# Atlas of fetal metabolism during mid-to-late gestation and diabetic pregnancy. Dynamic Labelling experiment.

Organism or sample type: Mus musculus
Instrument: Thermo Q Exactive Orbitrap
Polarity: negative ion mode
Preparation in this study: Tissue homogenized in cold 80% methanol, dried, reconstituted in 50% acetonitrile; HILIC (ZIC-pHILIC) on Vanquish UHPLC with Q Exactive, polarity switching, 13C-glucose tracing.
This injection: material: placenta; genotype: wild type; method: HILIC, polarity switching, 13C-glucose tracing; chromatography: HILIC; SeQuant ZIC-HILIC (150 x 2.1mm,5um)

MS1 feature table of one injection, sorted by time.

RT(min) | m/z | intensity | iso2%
3.78 | 119.0335 | 2.2e5 | -
3.84 | 164.0703 | 1.2e7 | -
3.84 | 147.0437 | 9.4e5 | -
3.84 | 146.9645 | 7.3e5 | -
3.84 | 249.0483 | 2.9e5 | -
3.84 | 112.0502 | 2.6e5 | -
4.00 | 111.0186 | 1.2e6 | -
4.00 | 156.1016 | 2.0e5 | -
4.05 | 126.9036 | 4.2e5 | -
4.05 | 243.0612 | 3.6e5 | -
4.05 | 279.0380 | 2.6e5 | 33
4.16 | 135.0298 | 2.3e6 | -
4.16 | 157.0118 | 4.1e5 | -
4.22 | 128.0339 | 3.5e6 | -
4.22 | 160.0601 | 3.0e5 | -
4.27 | 146.0444 | 1.6e6 | -
4.27 | 116.0339 | 2.2e5 | -
4.33 | 130.0859 | 1.1e7 | -
4.33 | 124.9900 | 1.7e6 | -
4.39 | 193.0705 | 1.4e6 | 1
4.39 | 189.0392 | 9.2e5 | -
4.39 | 142.0859 | 3.8e5 | -
4.49 | 75.0073 | 2.7e5 | -
4.49 | 101.0230 | 1.8e5 | -
4.54 | 85.0281 | 2.8e5 | -
4.59 | 129.0179 | 4.8e6 | 1
4.59 | 148.0423 | 3.4e6 | -
4.59 | 191.0185 | 2.4e6 | 1
4.59 | 289.0546 | 2.3e5 | -
4.65 | 113.0342 | 2.4e5 | -
4.65 | 160.0965 | 2.2e5 | -
4.70 | 267.0727 | 7.5e6 | 1
4.70 | 184.0966 | 1.0e6 | -
4.70 | 202.1072 | 3.5e5 | -
4.70 | 264.1080 | 2.1e5 | -
4.75 | 203.0814 | 1.0e7 | -
4.75 | 225.0634 | 6.8e5 | -
4.75 | 320.1605 | 3.9e5 | -
4.75 | 116.0493 | 3.5e5 | -
4.75 | 144.9740 | 3.2e5 | -
4.75 | 171.0760 | 1.7e5 | -
4.81 | 116.0702 | 1.7e7 | -
4.81 | 169.0969 | 3.1e6 | -
4.81 | 178.0708 | 2.7e6 | 1
4.81 | 171.0649 | 1.2e6 | -
4.81 | 127.0750 | 6.2e5 | -
4.81 | 102.0546 | 3.9e5 | -
4.81 | 196.0273 | 3.1e5 | -
4.81 | 173.0554 | 3.1e5 | -
4.81 | 88.0390 | 2.5e5 | -
4.86 | 152.9944 | 6.9e5 | -
4.86 | 175.0710 | 1.9e5 | -
4.91 | 151.0247 | 6.9e6 | -
4.91 | 94.9792 | 1.5e6 | -
4.91 | 187.0962 | 2.7e5 | -
4.96 | 179.0548 | 5.6e5 | -
5.01 | 105.0179 | 6.6e5 | -
5.01 | 149.0441 | 1.9e5 | -
5.07 | 146.0809 | 3.1e5 | -
5.12 | 136.0390 | 3.4e5 | -
5.12 | 154.0495 | 2.2e5 | -
5.18 | 163.0599 | 1.6e6 | 1
5.18 | 300.0385 | 6.7e5 | 5
5.18 | 228.9308 | 3.8e5 | -
5.18 | 162.9590 | 2.4e5 | -
5.18 | 122.9661 | 2.3e5 | -
5.18 | 168.0765 | 1.9e5 | -
5.23 | 181.0276 | 6.4e5 | -
5.23 | 242.0773 | 3.1e5 | -
5.23 | 188.9381 | 2.4e5 | -
5.29 | 243.0614 | 1.2e6 | 1
5.29 | 117.0736 | 3.4e5 | -
5.29 | 153.0292 | 2.0e5 | -
5.35 | 391.5701 | 2.4e5 | -
5.35 | 784.1478 | 2.3e5 | 8
5.46 | 80.9154 | 7.9e5 | -
5.46 | 78.9175 | 6.6e5 | -
5.46 | 270.9452 | 3.0e5 | -
5.46 | 272.9432 | 2.9e5 | -
5.57 | 180.0653 | 6.4e6 | -
5.57 | 202.0474 | 5.2e5 | -
5.57 | 139.9831 | 3.2e5 | -
5.57 | 238.0242 | 2.7e5 | -
5.63 | 111.0186 | 7.2e5 | -
5.63 | 287.0513 | 6.7e5 | -
5.63 | 174.0395 | 1.9e5 | -
5.68 | 335.0488 | 5.1e5 | -
5.68 | 224.9785 | 3.6e5 | -
5.73 | 167.0197 | 2.1e7 | -
5.73 | 135.0284 | 1.8e7 | 1
5.73 | 279.0520 | 1.4e6 | -
5.73 | 211.0001 | 1.3e6 | -
5.73 | 295.0831 | 4.3e5 | -
5.73 | 75.0073 | 3.2e5 | -
5.73 | 149.0441 | 2.9e5 | -
5.73 | 136.8902 | 2.7e5 | -
5.73 | 168.0171 | 2.4e5 | -
5.73 | 192.9873 | 2.4e5 | -
5.73 | 96.9684 | 2.1e5 | -
5.73 | 239.0025 | 2.1e5 | -
5.73 | 117.0179 | 2.1e5 | -
5.73 | 124.0137 | 1.8e5 | -
5.79 | 114.0546 | 3.1e6 | -
5.79 | 226.9954 | 2.3e6 | 33
5.79 | 92.9266 | 1.4e6 | -
5.79 | 173.0078 | 1.4e6 | -
5.79 | 282.0835 | 1.3e6 | -
5.79 | 94.9237 | 9.9e5 | -
5.79 | 145.0128 | 8.0e5 | -
5.79 | 246.0562 | 7.5e5 | 39
5.79 | 179.0548 | 6.0e5 | -
5.79 | 208.9847 | 5.8e5 | 32
5.79 | 99.0073 | 4.3e5 | -
5.79 | 196.0637 | 4.2e5 | -
5.79 | 268.8001 | 4.0e5 | -
5.79 | 256.0585 | 2.9e5 | 34
5.79 | 111.0074 | 2.8e5 | -
5.79 | 270.7972 | 2.6e5 | -
5.79 | 226.0114 | 2.4e5 | -
5.79 | 150.8852 | 2.3e5 | -
5.79 | 266.8030 | 2.2e5 | -
5.79 | 152.8822 | 2.2e5 | -
5.79 | 96.9207 | 2.0e5 | -
5.79 | 318.0599 | 1.8e5 | -
5.84 | 245.0423 | 2.2e6 | 2
5.90 | 151.0598 | 2.8e5 | -
5.90 | 162.9580 | 1.8e5 | -
5.95 | 101.0230 | 1.0e6 | -
5.95 | 122.9661 | 2.0e5 | -
6.00 | 173.0918 | 2.1e6 | -
6.05 | 169.0969 | 1.0e6 | -
6.05 | 141.0655 | 4.5e5 | -
6.05 | 87.0073 | 3.4e5 | -
6.05 | 242.0330 | 1.9e5 | -
6.11 | 225.0369 | 9.8e5 | -
6.11 | 181.0469 | 4.3e5 | -
6.11 | 97.0257 | 3.1e5 | -
6.16 | 195.0497 | 3.4e7 | 1
6.16 | 101.0230 | 1.5e7 | 1
6.16 | 222.0972 | 5.9e6 | 1
6.16 | 262.1287 | 4.0e6 | 1
6.16 | 73.0281 | 1.4e6 | -
6.16 | 146.0808 | 1.1e6 | -
6.16 | 141.0154 | 1.0e6 | -
6.16 | 160.0964 | 1.0e6 | -
6.16 | 290.0873 | 7.4e5 | -
6.16 | 544.3067 | 7.2e5 | -
6.16 | 542.3273 | 7.0e5 | -
6.16 | 177.0391 | 6.0e5 | -
6.16 | 83.0124 | 5.8e5 | -
6.16 | 71.0124 | 3.4e5 | -
6.16 | 185.0054 | 3.3e5 | -
6.16 | 423.2335 | 2.8e5 | -
6.16 | 130.0495 | 2.5e5 | -
6.16 | 203.1025 | 2.5e5 | -
6.16 | 102.0546 | 2.4e5 | -
6.16 | 206.1022 | 2.2e5 | -
6.16 | 223.0576 | 2.2e5 | -
6.16 | 540.3482 | 2.1e5 | -
6.16 | 327.1584 | 1.9e5 | -
6.16 | 421.2541 | 1.8e5 | -
6.21 | 308.0977 | 1.2e7 | 2
6.21 | 158.1173 | 7.6e6 | -
6.21 | 99.0437 | 1.8e6 | -
6.21 | 142.9971 | 9.6e5 | -
6.21 | 220.1179 | 7.9e5 | -
6.21 | 128.0701 | 5.5e5 | -
6.21 | 292.0666 | 4.8e5 | -
6.21 | 260.1495 | 3.8e5 | -
6.21 | 170.0444 | 3.8e5 | -
6.21 | 144.1016 | 3.4e5 | -
6.21 | 469.2020 | 3.4e5 | -
6.21 | 211.0000 | 3.2e5 | -
6.21 | 298.1133 | 3.1e5 | -
6.21 | 279.1552 | 2.7e5 | -
6.21 | 183.0261 | 2.6e5 | -
6.21 | 572.0779 | 2.4e5 | -
6.21 | 139.0361 | 2.0e5 | -
6.26 | 118.0496 | 1.5e7 | -
6.26 | 285.1116 | 5.3e6 | -
6.26 | 248.0199 | 1.3e6 | -
6.26 | 433.1117 | 1.1e6 | -
6.26 | 288.1191 | 8.5e5 | -
6.26 | 165.0390 | 7.4e5 | -
6.26 | 74.0233 | 5.3e5 | -
6.26 | 331.0707 | 5.2e5 | -
6.26 | 72.0077 | 3.2e5 | -
6.26 | 310.0770 | 2.0e5 | -
6.26 | 361.0912 | 1.7e5 | -
6.31 | 410.1258 | 7.8e6 | 7
6.31 | 408.1465 | 5.4e6 | 6
6.31 | 106.9793 | 7.9e5 | -
6.31 | 123.9980 | 5.3e5 | -
6.31 | 283.1323 | 3.3e5 | -
6.31 | 123.9910 | 3.3e5 | -
6.31 | 432.1079 | 3.2e5 | -
6.31 | 246.0406 | 2.5e5 | -
6.36 | 124.0058 | 5.3e8 | 5
6.36 | 249.0211 | 1.9e7 | 8
6.36 | 125.0092 | 1.1e7 | -
6.36 | 271.0032 | 1.1e7 | 9
6.36 | 499.0496 | 7.3e6 | -
6.36 | 79.9555 | 4.0e6 | -
6.36 | 125.0053 | 3.3e6 | -
6.36 | 374.0353 | 3.0e6 | -
6.36 | 125.0029 | 1.5e6 | -
6.36 | 501.0448 | 1.4e6 | -
6.36 | 521.0312 | 1.1e6 | -
6.36 | 874.0927 | 8.2e5 | -
6.36 | 335.0940 | 7.7e5 | 9
6.36 | 396.0172 | 5.3e5 | -
6.36 | 646.0461 | 4.2e5 | -
6.36 | 298.0227 | 2.4e5 | -
6.36 | 286.9769 | 2.3e5 | -
6.41 | 163.9984 | 1.4e6 | -
6.41 | 316.0332 | 5.2e5 | -
6.41 | 417.9993 | 2.7e5 | -
6.46 | 300.0384 | 5.2e5 | -
6.46 | 294.0279 | 4.3e5 | -
6.52 | 154.0608 | 4.0e6 | -
6.52 | 181.0704 | 7.1e5 | -
6.52 | 226.9952 | 2.4e5 | -
6.57 | 174.0157 | 9.1e5 | -
6.57 | 664.1154 | 4.7e5 | -
6.57 | 175.0296 | 2.6e5 | -
6.57 | 176.0426 | 2.5e5 | -
6.57 | 331.5541 | 2.2e5 | -
6.57 | 322.0203 | 2.2e5 | -
6.63 | 175.0234 | 5.4e7 | 1
6.63 | 115.0022 | 5.4e6 | -
6.63 | 94.9792 | 1.5e6 | -
6.63 | 87.0073 | 7.1e5 | -
6.63 | 403.5542 | 2.6e5 | -
6.68 | 368.0364 | 1.0e6 | -
6.68 | 241.0108 | 1.9e5 | -
6.74 | 346.0547 | 2.0e7 | 2
6.74 | 195.0498 | 8.9e6 | 1
6.74 | 153.0267 | 2.4e5 | -
6.79 | 145.0604 | 2.7e7 | 1
6.79 | 127.0499 | 3.4e6 | -
6.79 | 167.0424 | 2.6e6 | -
6.79 | 131.0448 | 2.4e6 | -
6.79 | 313.1121 | 1.1e6 | -
6.79 | 113.0342 | 6.5e5 | -
6.79 | 239.0762 | 6.0e5 | -
6.79 | 142.9972 | 5.1e5 | -
6.79 | 385.1451 | 4.1e5 | -
6.79 | 299.0962 | 3.7e5 | -
6.79 | 114.0182 | 3.2e5 | -
6.79 | 125.0342 | 3.1e5 | -
6.79 | 207.0352 | 2.3e5 | -
6.79 | 321.1292 | 2.3e5 | -
6.79 | 109.0393 | 2.3e5 | -
6.79 | 247.0384 | 2.0e5 | -
6.79 | 149.0440 | 1.9e5 | -
6.85 | 662.0997 | 5.6e6 | 6
6.85 | 540.0519 | 5.2e6 | 4
6.85 | 130.0495 | 2.4e6 | 4
6.85 | 325.1239 | 4.2e5 | -
6.85 | 165.0179 | 3.8e5 | -
6.85 | 562.0336 | 3.2e5 | -
6.85 | 218.0658 | 3.0e5 | -
6.85 | 684.0816 | 2.8e5 | -
6.85 | 73.5678 | 2.7e5 | -
6.85 | 492.1428 | 2.1e5 | -
6.85 | 146.0575 | 2.0e5 | -
6.90 | 324.0925 | 2.5e7 | 2
6.90 | 286.0594 | 5.7e6 | 4
6.90 | 116.0339 | 1.6e6 | -
6.90 | 94.9792 | 1.6e6 | -
6.90 | 166.0166 | 1.4e6 | -
6.90 | 108.0110 | 1.2e6 | -
6.90 | 236.0765 | 1.2e6 | -
6.90 | 129.0179 | 7.7e5 | -
6.90 | 346.0735 | 6.1e5 | -
6.90 | 215.0316 | 5.6e5 | 33
6.90 | 186.0394 | 5.6e5 | -
6.90 | 226.0321 | 3.8e5 | -
6.90 | 288.0750 | 2.2e5 | -
6.90 | 121.0393 | 2.1e5 | -
6.90 | 276.0627 | 2.0e5 | -
6.95 | 306.0755 | 5.5e6 | 4
6.95 | 161.0441 | 5.1e5 | -
6.95 | 328.0574 | 3.6e5 | -
6.95 | 242.9958 | 2.6e5 | -
6.95 | 113.0230 | 2.5e5 | -
7.00 | 102.0546 | 6.8e6 | -
7.00 | 188.0551 | 1.2e6 | -
7.00 | 367.1039 | 5.4e5 | -
7.00 | 78.9572 | 3.1e5 | -
7.05 | 315.0799 | 1.7e6 | -
7.05 | 146.0396 | 5.0e5 | -
7.05 | 402.1632 | 4.9e5 | -
7.05 | 231.0612 | 3.2e5 | -
7.05 | 337.0619 | 2.6e5 | -
7.05 | 314.0961 | 2.4e5 | -
7.05 | 146.0521 | 2.3e5 | -
7.05 | 471.1033 | 1.9e5 | -
7.05 | 603.1566 | 1.9e5 | -
7.05 | 412.0303 | 1.9e5 | -
7.05 | 365.1142 | 1.8e5 | -
7.10 | 146.0444 | 8.9e7 | 1
7.10 | 171.0050 | 3.4e7 | -
7.10 | 128.0339 | 2.1e7 | 1
7.10 | 102.0546 | 1.4e7 | -
7.10 | 256.0947 | 8.2e6 | 1
7.10 | 318.0948 | 6.9e6 | 2
7.10 | 197.0208 | 6.6e6 | 1
7.10 | 403.1473 | 4.1e6 | 3
7.10 | 168.0264 | 3.9e6 | -
7.10 | 226.0474 | 1.4e6 | -
7.10 | 192.9871 | 1.2e6 | -
7.10 | 152.9944 | 1.1e6 | -
7.10 | 428.1076 | 7.9e5 | -
7.10 | 299.0961 | 7.1e5 | -
7.10 | 425.1292 | 5.5e5 | -
7.10 | 147.0416 | 3.4e5 | -
7.10 | 124.9995 | 2.8e5 | -
7.10 | 302.1001 | 2.5e5 | -
7.10 | 660.2492 | 2.1e5 | -
7.10 | 919.2023 | 2.1e5 | -
7.10 | 793.1690 | 1.8e5 | -
7.15 | 88.0389 | 9.3e6 | -
7.15 | 387.1638 | 3.8e6 | 2
7.15 | 130.0607 | 2.3e6 | -
7.15 | 242.0788 | 1.6e6 | -
7.15 | 129.0179 | 1.2e6 | -
7.15 | 181.0258 | 4.3e5 | -
7.15 | 485.1822 | 4.1e5 | -
7.15 | 165.0391 | 3.5e5 | -
7.15 | 261.0720 | 2.8e5 | -
7.15 | 324.0569 | 2.6e5 | -
7.15 | 375.1330 | 2.4e5 | -
7.15 | 171.0127 | 2.1e5 | -
7.15 | 328.1156 | 2.0e5 | -
7.15 | 219.0028 | 1.9e5 | -
7.15 | 581.1943 | 1.8e5 | -
7.20 | 125.0165 | 9.9e6 | 4
7.20 | 98.0056 | 2.9e6 | 4
7.20 | 78.9576 | 1.6e6 | -
7.20 | 228.0801 | 1.2e6 | 5
7.20 | 152.0427 | 7.8e5 | -
7.20 | 112.0502 | 5.2e5 | -
7.20 | 368.0867 | 4.7e5 | -
7.20 | 283.1127 | 4.2e5 | -
7.20 | 247.0926 | 3.9e5 | -
7.20 | 169.0063 | 3.7e5 | -
7.20 | 267.0714 | 3.2e5 | 10
7.20 | 471.1497 | 2.3e5 | -
7.25 | 110.9838 | 3.5e6 | -
7.25 | 191.0184 | 1.4e6 | -
7.25 | 87.0073 | 1.1e6 | -
7.25 | 209.0291 | 2.3e5 | -
7.25 | 307.1137 | 1.8e5 | -
7.30 | 88.0390 | 8.0e6 | -
7.30 | 114.0182 | 4.1e5 | -
7.36 | 132.0287 | 3.7e7 | 1
7.36 | 154.0107 | 2.1e6 | -
7.36 | 115.0022 | 2.0e6 | -
7.36 | 287.0488 | 1.3e6 | -
7.36 | 160.0601 | 8.3e5 | -
7.36 | 104.0339 | 5.8e5 | -
7.36 | 247.0383 | 5.6e5 | -
7.36 | 369.0665 | 2.4e5 | -
7.36 | 183.0398 | 2.2e5 | -
7.41 | 174.0394 | 1.8e7 | 1
7.41 | 214.0474 | 1.1e7 | 1
7.41 | 128.0339 | 6.8e6 | -
7.41 | 96.9682 | 4.0e6 | -
7.41 | 130.0496 | 1.9e6 | -
7.41 | 301.0643 | 1.0e6 | -
7.41 | 315.0798 | 5.5e5 | -
7.41 | 272.0533 | 2.9e5 | -
7.41 | 156.0288 | 2.8e5 | -
7.41 | 323.0462 | 2.1e5 | -
7.41 | 383.0824 | 1.8e5 | -
7.41 | 208.0191 | 1.8e5 | -
7.46 | 236.0294 | 4.4e5 | -
7.51 | 273.0373 | 7.0e6 | 2
7.51 | 295.0190 | 2.8e5 | -
7.51 | 298.0228 | 2.6e5 | -
7.56 | 96.9682 | 4.8e6 | -
7.56 | 182.0574 | 3.1e6 | 1
7.56 | 112.0390 | 1.2e6 | -
7.56 | 244.0581 | 8.7e5 | -
7.56 | 122.9838 | 4.1e5 | -
7.56 | 74.0233 | 3.0e5 | -
7.56 | 152.0104 | 2.0e5 | -
7.56 | 168.0417 | 1.9e5 | -
7.56 | 190.0167 | 1.9e5 | -
7.61 | 300.0480 | 6.0e5 | -
7.61 | 337.0771 | 2.2e5 | -
7.61 | 194.0034 | 2.1e5 | -
7.67 | 334.1245 | 1.1e6 | -
7.72 | 171.0051 | 5.5e6 | -
7.72 | 274.1037 | 5.9e5 | -
7.72 | 192.9871 | 2.8e5 | -
7.72 | 236.0765 | 2.6e5 | -
7.77 | 94.9792 | 1.4e6 | -
7.77 | 131.0812 | 1.0e6 | -
